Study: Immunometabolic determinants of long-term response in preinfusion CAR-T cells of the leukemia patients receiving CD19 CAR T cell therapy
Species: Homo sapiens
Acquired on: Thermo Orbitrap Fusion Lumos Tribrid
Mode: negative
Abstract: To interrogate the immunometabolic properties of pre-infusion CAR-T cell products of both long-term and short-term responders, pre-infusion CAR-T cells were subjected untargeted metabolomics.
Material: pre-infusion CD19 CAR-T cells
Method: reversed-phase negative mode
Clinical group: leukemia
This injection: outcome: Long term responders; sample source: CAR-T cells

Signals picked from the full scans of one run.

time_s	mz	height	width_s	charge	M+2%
455	335.014	2.5e5	57	-	-
455	235.000	1.8e5	58	-	-
455	303.027	7.9e4	95	-	-
455	166.993	6.3e4	85	-	-
456	318.983	3.5e5	8	-	-
456	202.056	3.5e5	6	-	-
456	248.996	2.8e5	38	-	-
456	272.997	2.7e5	44	-	-
456	315.008	2.7e5	48	-	-
456	242.987	2.6e5	31	-	-
456	309.017	1.3e5	44	-	-
456	301.029	8.9e4	41	-	-
456	202.122	8.8e4	8	-	-
456	207.006	6.1e4	8	-	-
456	281.003	2.6e5	45	-	-
457	280.986	3.1e5	42	-	-
457	296.980	2.4e5	7	-	-
457	286.977	1.3e5	6	-	-
457	180.991	6.7e4	8	-	-
457	399.046	6.7e4	30	-	-
457	171.008	5.5e4	5	-	-
457	201.686	3.8e5	7	-	-
457	539.036	6.3e4	11	-	-
458	487.043	5.5e4	24	-	-
458	511.004	5.2e4	6	-	-
458	431.053	5.2e4	10	-	-
458	342.983	1.5e5	49	-	-
458	391.041	6.4e4	33	-	-
458	885.552	5.8e4	32	-	-
459	202.476	2.9e5	8	-	-
459	202.049	2.8e5	8	-	-
459	178.293	7.9e4	7	-	-
459	310.978	6.4e4	8	-	-
459	320.980	5.6e4	14	-	-
460	397.031	1.8e5	60	-	-
460	202.112	1.5e5	10	-	-
460	128.997	6.8e4	69	-	-
460	146.924	5.4e4	37	-	-
461	202.035	1.7e5	3	-	-
461	202.116	1.4e5	11	-	-
461	491.055	5.9e4	34	-	-
461	473.044	5.2e4	6	-	-
461	274.995	2.0e5	68	-	-
461	349.030	1.1e5	62	-	-
461	501.001	6.3e4	10	-	-
461	306.007	5.3e4	7	-	-
462	295.001	2.3e5	56	-	-
462	319.020	2.3e5	34	-	-
462	307.019	2.3e5	30	-	-
462	327.008	2.2e5	52	-	-
462	348.993	2.0e5	63	-	-
462	287.223	6.6e4	6	-	-
462	284.997	3.8e5	45	-	-
462	353.005	3.5e5	44	-	-
462	332.999	3.4e5	45	-	-
462	254.987	2.4e5	42	-	-
462	299.013	2.1e5	46	-	-
463	379.001	3.7e5	62	-	-
463	563.017	6.3e4	5	-	-
463	367.020	2.2e5	50	-	-
463	383.052	9.9e4	26	-	-
463	283.020	8.5e4	70	-	-
464	202.473	3.9e5	7	-	-
464	202.052	2.2e5	5	-	-
464	523.061	6.0e4	5	-	-
464	470.991	5.2e4	7	-	-
465	339.026	1.3e5	41	-	-
465	356.980	6.0e4	8	-	-
465	394.891	5.6e4	11	-	-
465	342.008	5.0e4	6	-	-
465	338.989	3.7e5	24	-	-
465	473.283	2.2e5	36	-	-
465	293.004	1.6e5	76	-	-
465	411.047	1.0e5	41	-	-
465	421.050	5.2e4	5	-	-
465	323.033	5.1e4	21	-	-
466	201.686	3.6e5	6	-	-
466	187.134	1.4e5	4	-	-
466	180.067	1.1e5	3	-	-
466	257.176	3.9e5	3	-	-
466	374.990	3.5e5	33	-	-
466	221.155	3.3e5	3	-	-
466	361.164	1.1e5	2	-	-
466	220.148	9.5e4	3	-	-
466	201.907	6.2e4	7	-	-
466	389.043	5.9e4	5	-	-
466	363.046	5.7e4	26	-	-
467	385.031	1.5e5	66	-	-
467	328.987	1.5e5	32	-	-
467	279.007	3.3e5	36	-	-
467	202.109	2.8e5	6	-	-
467	202.046	2.5e5	4	-	-
467	347.014	2.1e5	60	-	-
467	298.977	1.8e5	7	-	-
467	202.127	1.6e5	5	-	-
467	351.026	1.2e5	55	-	-
467	233.155	8.1e4	206	-	-
467	543.011	6.1e4	2	-	-
467	357.037	6.1e4	20	-	-
468	387.027	3.7e5	42	-	-
468	365.005	3.0e5	56	-	-
468	285.127	2.5e5	5	-	-
468	263.012	1.6e5	49	-	-
468	207.138	1.6e5	5	-	-
469	325.010	3.8e5	25	-	-
469	344.999	2.4e5	53	-	-
469	359.014	2.3e5	48	-	-
469	311.013	2.2e5	52	-	-
469	289.010	1.8e5	53	-	-
469	306.983	1.5e5	31	-	-
469	381.036	1.3e5	38	-	-
469	202.028	1.3e5	5	-	-
469	241.145	1.3e5	6	-	-
469	245.021	6.7e4	38	-	-
469	337.010	3.6e5	34	-	-
469	339.008	3.6e5	69	-	-
469	385.011	3.4e5	52	-	-
469	269.003	2.8e5	42	-	-
469	341.024	1.4e5	41	-	-
469	361.030	1.0e5	53	-	-
469	313.239	6.4e4	5	-	-
469	475.060	5.2e4	3	-	-
470	202.022	1.1e5	4	-	-
470	325.029	9.6e4	54	-	-
470	201.000	5.8e4	6	-	-
470	523.005	5.6e4	5	-	-
470	357.017	2.8e5	28	-	-
470	312.992	2.6e5	48	-	-
470	589.033	5.8e4	5	-	-
471	202.040	2.1e5	12	-	-
471	354.984	1.9e5	35	-	-
471	327.025	1.1e5	50	-	-
471	315.255	8.1e4	4	-	-
471	374.014	7.0e4	30	-	-
471	334.978	1.4e5	22	-	-
471	295.019	1.1e5	43	-	-
472	290.988	2.1e5	37	-	-
472	401.043	2.0e5	31	-	-
473	425.024	2.0e5	62	-	-
473	413.043	1.4e5	45	-	-
473	443.053	8.5e4	39	-	-
473	371.015	2.9e5	69	-	-
473	366.984	1.3e5	24	-	-
473	308.980	8.6e4	29	-	-
473	283.192	7.7e4	14	-	-
474	309.172	3.0e5	3	-	-
474	350.989	3.0e5	42	-	-
474	808.314	2.2e5	14	-	-
474	363.026	1.5e5	45	-	-
474	541.014	8.5e4	24	-	-
474	371.033	8.2e4	37	-	-
474	521.046	7.9e4	18	-	-
474	595.023	6.8e4	6	-	-
474	487.042	6.6e4	5	-	-
474	395.052	6.6e4	6	-	-
474	317.004	3.6e5	43	-	-
474	307.001	2.6e5	90	-	-
474	232.985	2.5e5	7	-	-
474	266.987	1.8e5	52	-	-
474	330.983	1.5e5	35	-	-
474	270.982	1.5e5	56	-	-
474	202.119	1.3e5	12	-	-
474	415.058	1.0e5	32	-	-
474	248.960	7.2e4	7	-	-
475	417.018	3.7e5	45	-	-
475	370.995	3.6e5	39	-	-
475	415.022	3.1e5	58	-	-
475	421.012	3.0e5	74	-	-
475	383.015	2.9e5	68	-	-
475	435.027	2.2e5	63	-	-
475	457.031	2.1e5	57	-	-
475	411.027	1.8e5	51	-	-
475	409.031	1.5e5	54	-	-
475	470.991	6.0e4	6	-	-
475	571.042	5.5e4	6	-	-
475	298.000	5.2e4	5	-	-
475	379.021	2.2e5	46	-	-
475	565.034	8.5e4	26	-	-
475	344.980	8.3e4	7	-	-
475	428.981	6.2e4	4	-	-
476	258.053	9.1e4	3	-	-
476	559.023	6.7e4	4	-	-
477	429.037	1.8e5	53	-	-
477	194.083	8.4e4	2	-	-
477	502.998	5.5e4	11	-	-
478	302.988	3.6e5	38	-	-
478	343.001	3.3e5	36	-	-
478	334.995	3.3e5	47	-	-
478	399.027	2.5e5	44	-	-
478	425.104	8.6e4	4	-	-
478	365.042	6.2e4	3	-	-
479	363.008	2.9e5	64	-	-
479	449.043	1.5e5	47	-	-
479	583.023	6.4e4	6	-	-
479	561.020	6.3e4	11	-	-
479	401.006	3.5e5	67	-	-
479	397.011	3.2e5	51	-	-
479	331.001	2.6e5	71	-	-
479	362.989	2.4e5	43	-	-
479	345.016	2.1e5	47	-	-
